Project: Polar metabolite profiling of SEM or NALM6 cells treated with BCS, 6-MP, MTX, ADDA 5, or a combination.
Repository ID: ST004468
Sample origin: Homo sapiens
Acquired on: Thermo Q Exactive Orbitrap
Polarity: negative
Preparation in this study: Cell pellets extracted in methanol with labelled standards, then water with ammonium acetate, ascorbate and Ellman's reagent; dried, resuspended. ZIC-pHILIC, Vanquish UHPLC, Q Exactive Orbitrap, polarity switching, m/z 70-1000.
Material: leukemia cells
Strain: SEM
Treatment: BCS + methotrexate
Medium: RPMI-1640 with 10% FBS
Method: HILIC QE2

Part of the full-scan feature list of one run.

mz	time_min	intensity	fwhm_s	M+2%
167.960	3.63	2.8e5	7	-
242.177	3.63	2.7e5	4	-
228.052	3.63	2.7e5	5	-
246.990	3.63	2.3e5	7	-
169.009	3.63	2.0e5	10	-
492.877	3.63	2.0e5	9	-
520.964	3.65	2.0e6	3	-
378.988	3.65	1.8e6	3	-
321.985	3.65	1.2e6	3	16
322.980	3.65	1.1e6	3	-
430.928	3.65	9.5e5	3	-
256.047	3.65	7.4e5	3	-
259.031	3.65	3.8e5	5	-
380.056	3.65	3.7e5	4	-
268.046	3.65	3.6e5	5	-
392.986	3.65	3.6e5	9	-
462.901	3.65	2.6e5	4	-
379.006	3.65	2.4e5	13	-
414.938	3.65	2.1e5	12	-
308.960	3.65	2.1e5	13	-
135.988	3.66	2.2e6	17	-
115.005	3.66	1.0e6	15	-
85.004	3.66	6.9e5	23	-
83.014	3.66	5.2e5	15	-
145.016	3.66	2.9e5	7	-
108.977	3.66	2.5e5	19	-
194.012	3.66	2.3e5	7	-
127.977	3.66	2.0e5	9	-
394.757	3.75	6.8e5	4	-
371.110	3.75	2.8e5	9	-
123.010	3.75	2.8e6	32	-
99.009	3.75	2.1e6	10	-
106.996	3.75	8.2e5	6	-
73.029	3.75	7.5e5	13	-
105.020	3.75	5.9e5	23	-
230.963	3.75	3.3e5	3	-
84.975	3.75	3.2e5	4	-
261.974	3.77	3.3e5	3	-
153.008	3.78	9.6e5	19	-
148.053	3.80	1.2e6	6	-
130.042	3.80	8.2e5	9	-
168.967	3.80	6.9e5	7	-
156.967	3.80	5.9e5	6	-
131.038	3.80	5.8e5	6	-
237.052	3.80	3.8e5	8	-
226.018	3.80	3.2e5	7	-
429.936	3.83	2.4e6	7	-
170.959	3.83	2.3e6	22	-
167.990	3.83	2.3e6	35	-
152.973	3.83	2.2e6	35	-
150.987	3.83	1.9e6	30	-
114.970	3.83	1.8e6	35	-
128.965	3.83	1.7e6	10	-
107.037	3.83	1.6e6	6	-
98.025	3.83	1.6e6	4	-
94.996	3.83	1.5e6	10	-
122.037	3.83	1.5e6	4	-
136.053	3.83	1.4e6	4	-
192.031	3.83	1.2e6	12	-
121.053	3.83	1.1e6	4	-
132.058	3.83	1.1e6	9	-
134.037	3.83	1.1e6	7	-
255.233	3.83	1.0e6	9	-
136.042	3.83	1.0e6	44	-
163.064	3.83	9.8e5	7	-
200.957	3.83	9.8e5	4	-
92.014	3.83	9.5e5	9	-
168.014	3.83	9.4e5	4	-
120.058	3.83	9.3e5	6	-
118.043	3.83	8.8e5	4	-
150.069	3.83	8.5e5	6	-
133.042	3.83	8.4e5	7	-
139.965	3.83	7.7e5	23	-
81.046	3.83	7.5e5	14	-
366.970	3.83	6.4e5	8	-
175.063	3.83	5.9e5	6	-
125.999	3.83	5.7e5	4	-
197.978	3.83	5.6e5	7	-
122.026	3.83	5.4e5	25	-
171.069	3.83	4.6e5	6	-
443.095	3.83	4.0e5	8	-
151.995	3.83	3.9e5	7	-
267.062	3.83	3.7e5	4	-
259.963	3.83	3.4e5	5	-
263.972	3.83	3.3e5	4	-
380.055	3.83	3.1e5	4	-
291.957	3.84	2.1e6	12	-
382.947	3.84	2.0e6	14	-
395.172	3.84	1.4e6	10	-
367.971	3.84	9.3e5	6	-
302.967	3.84	6.2e5	18	-
642.949	3.84	3.4e5	6	-
151.965	3.85	1.4e6	33	-
154.016	3.85	1.2e6	6	-
351.012	3.85	6.4e5	5	-
246.985	3.85	5.5e5	4	-
283.264	3.85	5.5e5	24	-
179.997	3.85	5.4e5	9	-
261.966	3.85	3.6e5	6	-
128.037	3.87	6.7e5	30	-
275.987	3.87	5.3e5	10	-
201.997	3.87	5.0e5	7	-
207.983	3.87	4.6e5	10	-
258.090	3.90	2.6e6	11	-
212.076	3.90	9.4e5	41	-
261.958	3.90	9.3e5	26	-
198.987	3.90	5.1e5	10	-
291.950	3.90	4.5e5	18	-
257.875	3.92	1.1e6	13	-
394.764	3.92	8.5e5	7	-
230.963	3.92	5.0e5	8	-
156.967	3.92	4.2e5	6	-
475.003	3.94	7.0e5	3	-
106.997	3.95	2.3e6	12	-
321.985	3.95	2.0e6	4	-
94.996	3.95	2.0e6	7	-
430.929	3.95	6.9e5	12	-
149.999	3.95	6.4e5	7	-
230.067	3.95	5.9e5	7	-
394.923	3.96	9.0e5	13	-
395.015	3.96	7.1e5	8	-
641.946	3.97	1.9e6	5	-
823.915	3.97	1.4e6	6	-
155.977	3.97	1.3e6	35	-
153.990	3.97	1.2e6	17	-
176.985	3.97	1.1e6	6	-
306.843	3.97	1.0e6	3	-
185.961	3.97	8.9e5	16	-
259.966	3.97	8.3e5	7	-
125.999	3.97	8.1e5	7	-
275.013	3.97	8.1e5	9	-
170.047	3.97	7.1e5	6	-
201.982	3.97	5.5e5	6	-
122.026	3.97	5.2e5	7	-
168.014	3.97	5.0e5	7	-
146.008	3.97	5.0e5	7	-
167.995	3.97	4.6e5	7	-
246.969	3.97	3.9e5	7	-
395.008	3.99	7.5e5	12	-
416.947	3.99	5.4e5	9	-
230.976	3.99	5.3e5	3	-
155.968	3.99	2.3e6	36	-
257.955	3.99	8.3e5	9	-
154.995	3.99	6.2e5	7	-
309.993	3.99	5.2e5	13	-
230.079	3.99	4.0e5	7	-
261.973	4.02	1.6e6	5	-
259.963	4.02	6.5e5	7	-
154.049	4.02	5.2e5	6	-
258.185	4.04	2.4e5	7	-
87.885	4.04	1.3e6	7	-
91.030	4.04	1.2e6	7	-
258.012	4.04	7.5e5	7	-
155.964	4.04	7.4e5	22	-
81.046	4.04	6.1e5	6	-
398.967	4.06	1.6e6	8	-
230.996	4.06	7.0e5	8	-
262.977	4.07	4.8e5	6	-
229.894	4.07	4.2e5	8	-
306.962	4.09	7.1e5	8	-
394.916	4.09	5.5e5	9	-
123.010	4.09	2.7e6	27	-
136.005	4.09	1.8e6	7	-
257.951	4.09	1.7e6	3	-
129.032	4.09	1.2e6	7	-
151.995	4.09	1.0e6	25	-
199.992	4.09	9.4e5	6	-
108.996	4.09	8.0e5	12	-
150.003	4.09	7.6e5	7	-
230.079	4.09	5.8e5	9	-
230.010	4.09	5.6e5	3	-
230.003	4.09	5.1e5	12	-
156.967	4.09	5.0e5	6	-
255.063	4.11	1.1e6	14	-
154.982	4.11	2.8e6	10	-
335.017	4.11	1.9e6	13	-
258.008	4.11	1.9e6	4	-
212.018	4.11	1.5e6	14	-
262.983	4.11	1.2e6	4	-
257.939	4.11	1.2e6	6	-
122.026	4.11	1.1e6	6	-
132.058	4.11	1.0e6	10	-
136.042	4.11	9.7e5	7	-
367.006	4.11	9.5e5	5	-
281.078	4.11	8.8e5	3	-
175.487	4.11	8.7e5	6	-
319.970	4.11	8.2e5	4	-
127.973	4.11	7.6e5	6	-
217.983	4.11	7.4e5	9	-
259.094	4.11	7.3e5	6	-
307.127	4.11	7.3e5	10	-
118.043	4.11	6.4e5	6	-
261.966	4.11	6.2e5	4	-
130.042	4.11	5.2e5	6	-
136.053	4.11	4.6e5	6	-
176.985	4.14	1.1e6	9	-
200.985	4.14	1.0e6	6	-
244.007	4.14	3.8e5	12	-
167.006	4.16	3.0e6	32	-
475.002	4.16	1.3e6	7	-
154.998	4.16	1.1e6	9	-
189.980	4.16	1.1e6	14	-
154.016	4.16	7.8e5	9	-
153.947	4.16	6.6e5	7	-
227.012	4.16	5.5e5	11	-
395.168	4.18	1.8e6	4	-
306.843	4.18	9.8e5	3	-
229.976	4.19	1.4e6	5	-
398.968	4.21	1.7e6	5	-
395.940	4.21	1.5e6	6	-
394.924	4.21	1.3e6	6	-
395.016	4.21	1.0e6	12	-
261.220	4.21	6.9e5	14	-
307.128	4.21	1.1e6	9	-
94.981	4.21	1.1e6	6	-
260.094	4.23	8.6e5	13	-
259.095	4.23	6.6e5	4	-
286.972	4.23	8.3e5	7	-
242.005	4.23	7.0e5	6	-
310.986	4.23	5.3e5	6	-
263.972	4.23	5.0e5	14	-
625.951	4.28	2.7e6	6	-
259.966	4.28	2.2e6	4	-
395.008	4.28	1.7e6	10	-
394.755	4.28	2.9e6	4	-
277.944	4.28	2.5e6	10	-
307.000	4.28	1.9e6	16	-
364.992	4.28	1.7e6	18	-
277.996	4.28	1.6e6	10	-
184.023	4.28	1.6e6	22	-
306.842	4.28	1.5e6	4	-
275.012	4.28	1.4e6	3	-
138.943	4.28	1.2e6	7	-
84.975	4.28	1.1e6	6	-
259.963	4.28	1.1e6	10	-
233.978	4.28	1.1e6	14	-
365.975	4.28	1.0e6	6	-
263.992	4.28	7.6e5	4	-
380.985	4.28	7.4e5	8	-
147.016	4.31	1.9e6	6	-
173.008	4.31	1.6e6	9	-
154.996	4.31	1.4e6	38	-
302.014	4.31	9.3e5	7	-
140.994	4.33	6.6e5	6	-
307.129	4.35	1.2e6	4	-
82.996	4.36	1.9e6	45	-
173.027	4.36	8.4e5	9	-
261.974	4.38	2.3e6	7	-
258.025	4.38	1.7e6	6	-
178.988	4.38	1.2e6	10	-
272.002	4.38	9.4e5	5	-
207.983	4.40	2.3e6	14	-
258.011	4.40	2.1e6	3	-
258.028	4.40	1.8e6	8	-
257.939	4.40	1.8e6	7	-
229.999	4.40	1.4e6	8	-
288.974	4.40	8.3e5	10	-
219.983	4.40	7.2e5	9	-
208.974	4.40	6.8e5	9	-
258.015	4.42	8.6e5	7	-
257.955	4.43	2.7e6	18	-
170.959	4.43	1.2e6	16	-
230.079	4.43	6.5e5	8	-
257.950	4.45	1.6e6	6	-
261.990	4.45	1.5e6	9	-
394.924	4.45	1.4e6	9	-
395.016	4.45	1.1e6	6	-
275.012	4.45	9.3e5	10	-
306.971	4.45	3.0e6	12	-
306.842	4.45	1.4e6	6	-
247.977	4.45	1.2e6	10	-
289.983	4.45	7.0e5	9	-
261.958	4.45	5.4e5	6	-
140.992	4.48	1.8e6	14	-
307.128	4.48	1.3e6	7	-
227.011	4.48	8.3e5	10	-
154.997	4.52	2.9e6	14	-
398.956	4.52	2.7e6	13	-
395.007	4.52	2.7e6	12	-
321.985	4.52	2.1e6	10	-
108.005	4.52	1.4e6	17	-
228.997	4.55	2.9e6	14	-
183.972	4.55	2.8e6	10	-
257.951	4.55	2.6e6	7	-
822.913	4.55	2.4e6	4	-
262.983	4.55	2.4e6	16	-
129.021	4.55	2.0e6	10	-
147.016	4.55	1.8e6	10	-
263.972	4.55	1.6e6	5	-
352.981	4.55	1.5e6	7	-
293.968	4.55	1.5e6	7	-
151.995	4.55	1.4e6	14	-
244.007	4.55	1.2e6	5	-
306.843	4.57	1.9e6	9	-
261.220	4.57	8.4e5	7	-
185.965	4.57	2.3e6	10	-
200.984	4.57	2.2e6	25	-
138.944	4.57	1.8e6	19	-
233.977	4.57	1.6e6	6	-
229.894	4.57	1.0e6	6	-
259.873	4.57	1.0e6	4	-
138.970	4.60	2.4e6	42	-
82.996	4.60	2.1e6	12	-
167.006	4.60	1.7e6	13	-
310.977	4.60	1.3e6	37	-
189.980	4.62	2.6e6	14	-
198.015	4.62	2.1e6	19	-
258.012	4.62	2.1e6	16	-
218.975	4.62	1.6e6	6	-
259.963	4.62	1.4e6	18	-
246.969	4.62	1.2e6	7	-
218.991	4.64	1.6e6	10	-
234.970	4.67	2.9e6	29	-
215.988	4.67	2.4e6	23	-
229.016	4.67	2.2e6	4	-
229.976	4.67	1.9e6	7	-
230.080	4.67	1.4e6	6	-
260.089	4.67	1.2e6	7	-
274.000	4.69	2.0e6	12	-
307.128	4.71	1.8e6	8	-
335.017	4.72	1.7e6	8	-
275.013	4.72	1.0e6	5	-
641.946	4.74	2.9e6	6	-
398.967	4.74	3.0e6	15	-
235.978	4.74	2.9e6	11	-
257.938	4.74	2.1e6	6	-
306.843	4.74	1.9e6	12	-
139.031	4.74	1.8e6	14	-
205.983	4.74	1.7e6	4	-
309.993	4.74	1.5e6	9	-
178.988	4.74	1.4e6	6	-
475.002	4.76	1.7e6	9	-
258.029	4.76	1.5e6	20	-
234.977	4.77	9.7e5	6	-
228.009	4.81	1.8e6	9	-
286.971	4.81	9.8e5	12	-
218.991	4.81	2.0e6	9	-
395.015	4.81	1.6e6	11	-
229.999	4.81	1.6e6	6	-
227.011	4.81	1.4e6	6	-
242.005	4.81	1.2e6	6	-
229.895	4.81	1.2e6	5	-
394.908	4.81	1.1e6	7	-
205.975	4.84	2.9e6	77	-
87.996	4.84	2.2e6	6	-
200.014	4.84	2.2e6	35	-
198.015	4.84	2.1e6	14	-
151.995	4.84	1.6e6	7	-
154.996	4.84	1.6e6	6	-
202.015	4.84	1.6e6	10	-
289.982	4.84	1.4e6	6	-
80.965	4.84	1.2e6	13	-
260.093	4.84	1.2e6	23	-
259.964	4.88	1.5e6	16	-
277.996	4.89	2.3e6	5	-
229.975	4.89	1.9e6	8	-
410.960	4.91	1.6e6	10	-
201.006	4.91	1.3e6	6	-
176.019	4.91	1.2e6	6	-
182.010	4.93	2.8e6	16	-
173.008	4.93	2.5e6	35	-
200.984	4.93	2.1e6	12	-
277.944	4.93	2.0e6	5	-
306.842	4.93	1.8e6	9	-
167.006	4.93	1.8e6	14	-
154.049	4.93	1.5e6	12	-
380.986	4.93	1.3e6	7	-
307.129	4.95	1.9e6	11	-
212.018	4.96	3.0e6	29	-
152.985	4.96	2.9e6	9	-
168.047	4.96	2.6e6	75	-
155.977	4.96	2.4e6	22	-
201.998	4.96	1.7e6	6	-
286.971	4.96	1.7e6	4	-
139.031	4.96	1.6e6	9	-
157.012	4.96	1.3e6	17	-
147.016	4.98	1.9e6	27	-
204.999	4.98	1.6e6	9	-
261.990	4.98	1.5e6	14	-
138.944	4.98	1.5e6	12	-
260.093	4.98	1.4e6	3	-
475.002	5.03	2.1e6	6	-
229.999	5.03	1.7e6	5	-
164.019	5.05	2.5e6	67	-
139.031	5.05	1.5e6	9	-
261.220	5.07	8.6e5	6	-
197.007	5.08	1.9e6	7	-
262.982	5.08	1.8e6	7	-
230.996	5.08	1.7e6	7	-
310.987	5.08	1.1e6	9	-
492.932	5.08	1.1e6	4	-
288.974	5.08	1.0e6	10	-
277.944	5.10	2.1e6	4	-
153.989	5.10	2.2e6	10	-
306.844	5.10	2.2e6	9	-
242.005	5.10	1.9e6	13	-
173.027	5.10	1.6e6	13	-
172.020	5.10	1.4e6	10	-
309.993	5.10	1.4e6	6	-
138.944	5.13	2.0e6	9	-
